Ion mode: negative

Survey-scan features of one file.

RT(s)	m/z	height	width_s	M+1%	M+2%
548	199.854	1.0e1	4	-	-
548	187.980	8.5e0	7	-	-
548	529.110	7.1e0	5	-	-
548	237.114	1.2e1	4	-	-
549	112.985	1.1e1	9	-	-
549	146.937	1.8e1	12	-	-
549	180.975	4.1e0	6	-	-
550	134.986	1.3e1	8	-	-
552	294.178	5.1e0	8	-	-
552	133.927	3.0e0	4	-	-
552	183.013	1.5e1	7	-	-
552	679.979	6.7e0	4	-	-
553	647.014	3.0e1	7	-	-
553	103.924	1.6e1	5	-	-
553	127.874	8.2e0	4	-	-
554	161.900	3.8e0	4	-	-
554	154.937	9.1e0	4	-	-
555	134.897	1.6e1	7	-	-
555	118.995	1.3e1	4	-	-
556	528.083	1.8e1	6	-	-
556	447.148	8.9e0	4	-	-
556	135.896	8.1e0	4	-	-
557	125.931	3.0e1	17	-	-
557	118.930	1.7e1	8	-	-
557	127.933	1.0e1	4	-	-
558	293.173	2.1e1	6	-	-
558	101.943	1.6e1	6	-	-
558	100.931	3.7e1	4	-	-
558	217.856	1.4e1	3	-	-
558	520.046	9.1e0	2	-	-
559	112.983	1.1e1	11	-	-
560	511.087	2.2e1	5	-	-
560	189.862	9.1e0	4	-	-
560	145.931	2.5e1	21	-	-
560	118.991	9.7e0	6	-	-
561	103.925	1.3e1	5	-	-
561	135.904	7.1e0	4	-	-
561	368.973	2.1e1	4	-	-
561	113.925	4.1e0	4	-	-
563	137.896	5.1e0	6	-	-
564	236.108	2.8e1	9	-	-
564	134.989	1.7e1	7	-	-
564	187.983	8.9e0	4	-	-
564	102.950	2.8e1	6	-	-
564	293.178	1.7e1	7	-	-
564	270.860	5.1e0	7	-	-
565	236.104	2.8e1	10	-	-
566	647.321	1.2e1	4	-	-
566	162.984	1.2e1	5	-	-
566	693.300	8.1e0	5	-	-
567	118.935	1.1e1	4	-	-
567	272.789	8.1e0	5	-	-
567	126.937	7.1e0	7	-	-
567	134.986	1.4e1	6	-	-
567	178.974	1.2e1	4	-	-
568	237.114	9.1e0	3	-	-
568	173.935	6.7e0	4	-	-
568	113.922	4.1e0	6	-	-
568	368.977	4.5e1	19	-	-
568	104.928	5.1e0	4	-	-
569	134.898	1.3e1	9	-	-
569	187.977	9.1e0	5	-	-
569	165.900	4.1e0	3	-	-
570	178.980	1.4e1	6	-	-
570	218.872	1.2e1	4	-	-
570	183.015	1.0e1	9	-	-
570	233.924	3.0e0	5	-	-
570	187.850	1.1e1	6	-	-
570	127.930	9.6e0	4	-	-
570	110.950	5.1e0	6	-	-
571	173.872	1.7e1	4	-	-
571	154.942	8.1e0	4	-	-
571	225.901	6.1e0	5	-	-
571	174.877	1.4e1	3	-	-
571	134.893	1.3e1	7	-	-
571	162.980	1.3e1	4	-	-
571	168.987	1.2e1	5	-	-
571	272.782	8.1e0	3	-	-
572	125.930	3.5e1	17	-	-
572	145.931	2.6e1	13	-	-
572	125.873	1.2e1	7	-	-
572	101.934	1.5e1	4	-	-
572	261.849	1.0e1	3	-	-
573	117.929	3.1e1	36	-	-
573	145.928	1.5e1	6	-	-
573	103.920	2.0e1	38	-	-
573	114.940	1.7e1	7	-	-
573	101.943	1.5e1	9	-	-
573	134.899	1.3e1	3	-	-
573	199.850	9.5e0	7	-	-
574	162.983	2.1e1	5	-	-
574	369.979	8.1e0	4	-	-
574	485.287	6.1e0	4	-	-
574	168.991	1.4e1	9	-	-
574	118.994	1.3e1	8	-	-
575	225.897	7.1e0	6	-	-
576	173.870	1.8e1	5	-	-
576	112.985	5.5e0	5	-	-
576	109.939	5.1e0	5	-	-
576	144.924	3.9e1	56	-	-
576	102.950	3.4e1	10	-	-
576	114.936	1.7e1	3	-	-
576	162.986	1.3e1	2	-	-
576	174.953	3.0e0	3	-	-
577	146.938	2.2e1	18	-	-
577	183.013	1.0e1	3	-	-
577	154.933	5.2e0	5	-	-
578	262.858	1.2e1	3	-	-
578	112.985	5.5e0	5	-	-
579	178.976	1.3e1	4	-	-
579	216.857	1.0e1	6	-	-
580	134.895	1.3e1	7	-	-
580	339.215	4.1e0	5	-	-
580	207.976	3.0e0	4	-	-
580	352.849	9.1e0	6	-	-
580	118.997	7.1e0	6	-	-
581	126.928	6.1e0	4	-	-
582	114.937	1.6e1	7	-	-
582	178.979	1.1e1	7	-	-
582	187.858	9.1e0	6	-	-
582	154.940	6.1e0	4	-	-
583	172.866	1.0e1	4	-	-
583	134.897	1.0e1	3	-	-
583	142.936	6.1e0	4	-	-
585	136.893	8.4e0	5	-	-
585	127.926	4.3e0	8	-	-
585	210.953	4.1e0	4	-	-
585	100.933	4.6e1	39	-	-
585	137.007	3.4e1	6	-	-
585	262.854	1.3e1	5	-	-
585	134.984	1.1e1	5	-	-
585	187.983	9.5e0	5	-	-
586	168.989	8.8e0	3	-	-
587	206.973	3.2e1	28	-	-
587	352.854	1.0e1	6	-	-
587	187.852	1.2e1	5	-	-
588	151.927	6.1e0	3	-	-
588	125.930	3.2e1	24	-	-
588	117.931	2.9e1	7	-	-
588	173.874	2.1e1	10	-	-
588	125.873	8.1e0	6	-	-
589	217.872	7.1e0	5	-	-
589	143.986	9.1e0	6	-	-
589	135.906	8.1e0	6	-	-
590	118.928	1.0e1	4	-	-
590	112.986	9.1e0	15	-	-
590	249.184	3.3e1	3	-	-
590	368.974	3.1e1	6	-	-
590	134.988	1.5e1	13	-	-
591	117.927	3.0e1	3	-	-
591	174.878	1.8e1	2	-	-
591	114.934	1.5e1	10	-	-
591	584.187	1.2e1	8	-	-
591	183.008	9.4e0	5	-	-
591	137.901	3.0e0	4	-	-
592	262.862	1.4e1	3	-	-
592	200.861	1.1e1	4	-	-
592	127.938	7.1e0	7	-	-
592	189.860	6.1e0	5	-	-
593	218.862	1.4e1	5	-	-
593	162.985	1.6e1	10	-	-
593	178.978	1.1e1	6	-	-
594	155.862	6.1e0	5	-	-
594	531.282	3.8e1	15	-	-
594	173.872	1.8e1	2	-	-
595	144.924	3.4e1	17	-	-
595	174.874	1.9e1	5	-	-
595	129.936	3.0e0	4	-	-
596	117.930	2.9e1	5	-	-
597	272.789	9.1e0	4	-	-
598	102.949	3.5e1	26	-	-
598	137.010	3.7e1	32	-	-
599	135.895	7.1e0	4	-	-
599	270.865	4.9e0	4	-	-
600	146.937	2.0e1	17	-	-
600	114.939	1.3e1	4	-	-
600	190.871	6.8e0	4	-	-
600	156.880	4.1e0	4	-	-
601	129.873	4.1e0	4	-	-
601	102.953	3.0e1	3	-	-
601	117.930	2.9e1	2	-	-
601	110.948	7.1e0	4	-	-
602	173.932	7.1e0	4	-	-
602	187.861	7.1e0	3	-	-
603	137.009	3.6e1	15	-	-
603	146.940	2.3e1	5	-	-
603	200.858	9.8e0	3	-	-
603	272.796	5.1e0	4	-	-
604	137.013	4.2e1	5	-	-
604	676.344	3.2e1	4	-	-
604	458.164	5.1e0	3	-	-
605	721.369	5.5e1	4	-	-
605	649.313	9.4e0	5	-	-
606	677.356	1.3e1	2	-	-
606	721.358	4.3e1	9	-	-
606	103.923	2.0e1	8	-	-
606	178.977	1.4e1	10	-	-
606	126.932	8.9e0	4	-	-
606	650.304	5.1e0	4	-	-
607	249.188	2.4e1	13	-	-
